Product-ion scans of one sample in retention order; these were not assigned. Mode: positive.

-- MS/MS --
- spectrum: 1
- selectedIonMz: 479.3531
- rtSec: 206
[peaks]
88.1133   100
89.1165   20

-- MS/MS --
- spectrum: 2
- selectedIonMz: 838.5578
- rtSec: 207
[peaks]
184.0742   13
653.5490   1
655.5035   1
779.4926   1
802.5377   2
802.5556   1
820.5447   17
838.5543   100

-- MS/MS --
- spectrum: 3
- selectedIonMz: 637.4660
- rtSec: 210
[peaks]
89.0671   3
133.0849   4
177.1115   5
184.0732   3
341.3334   2
413.2766   4
427.2088   2
496.4111   9
513.2714   6
563.1786   2
577.2661   2
619.4293   12
628.9622   14
637.4703   100

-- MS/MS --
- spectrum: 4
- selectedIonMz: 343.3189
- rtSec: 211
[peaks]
88.1147   41
100.1145   44
105.0373   20
163.0761   100
240.9850   26
242.1972   21
256.1550   63
256.1823   37
284.1582   61
284.2617   22
285.1690   22
325.2236   24
326.1999   30
343.3230   47

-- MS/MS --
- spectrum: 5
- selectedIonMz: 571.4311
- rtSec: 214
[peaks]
89.0618   5
133.0864   6
177.1132   8
221.1368   2
265.1609   3
341.3362   6
385.3737   3
413.2644   20
428.2540   2
428.2795   1
436.7737   3
562.9156   24
563.4229   5
571.4280   100

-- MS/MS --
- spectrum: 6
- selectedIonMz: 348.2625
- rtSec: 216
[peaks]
88.1119   6
98.9853   41
100.1106   4
101.1044   4
112.0740   6
113.0594   21
168.1388   16
174.9955   20
176.9820   12
176.9917   12
265.1364   30
313.2330   18
313.2867   11
331.0001   100

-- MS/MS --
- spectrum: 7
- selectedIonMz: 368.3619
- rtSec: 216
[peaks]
59.0633   100
88.1148   39
101.0675   16
102.1274   4
225.1188   8
239.1378   8
281.1972   9
309.2772   63
310.3089   24
333.2831   7
351.1949   3
351.2213   10

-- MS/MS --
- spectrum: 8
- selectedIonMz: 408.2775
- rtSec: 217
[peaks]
57.0736   2
71.0877   3
113.1336   5
121.0317   2
149.0233   100
167.0335   14
261.1508   3
279.1584   11
348.2569   2
391.2822   76
408.2828   2

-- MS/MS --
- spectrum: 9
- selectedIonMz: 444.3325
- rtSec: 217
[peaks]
57.0746   8
88.1105   20
277.2092   18
315.1784   85
409.3192   7
427.3000   100
427.3214   22

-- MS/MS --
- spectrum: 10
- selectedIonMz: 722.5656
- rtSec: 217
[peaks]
184.0681   6
291.2328   3
364.3155   3
364.3307   7
381.3040   3
413.2635   100

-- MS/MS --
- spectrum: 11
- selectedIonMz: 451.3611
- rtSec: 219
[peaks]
59.0634   100
60.0667   11
60.0851   9
88.1116   20
149.0208   29
184.0797   10
210.1859   21
295.2002   12
391.2536   21
451.3618   80

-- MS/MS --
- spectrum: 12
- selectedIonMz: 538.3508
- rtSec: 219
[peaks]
119.0481   34
193.0868   100
193.0985   15
269.2296   6
293.2284   6
311.2389   25
385.2746   31
497.2132   6
503.3054   54
503.3239   21
503.3471   7
505.1061   8
521.3195   10
521.3508   12

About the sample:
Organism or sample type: Mus musculus
Sample: health: diabetic; enos background: +/+; genotype: db/db; material: kidney
Project: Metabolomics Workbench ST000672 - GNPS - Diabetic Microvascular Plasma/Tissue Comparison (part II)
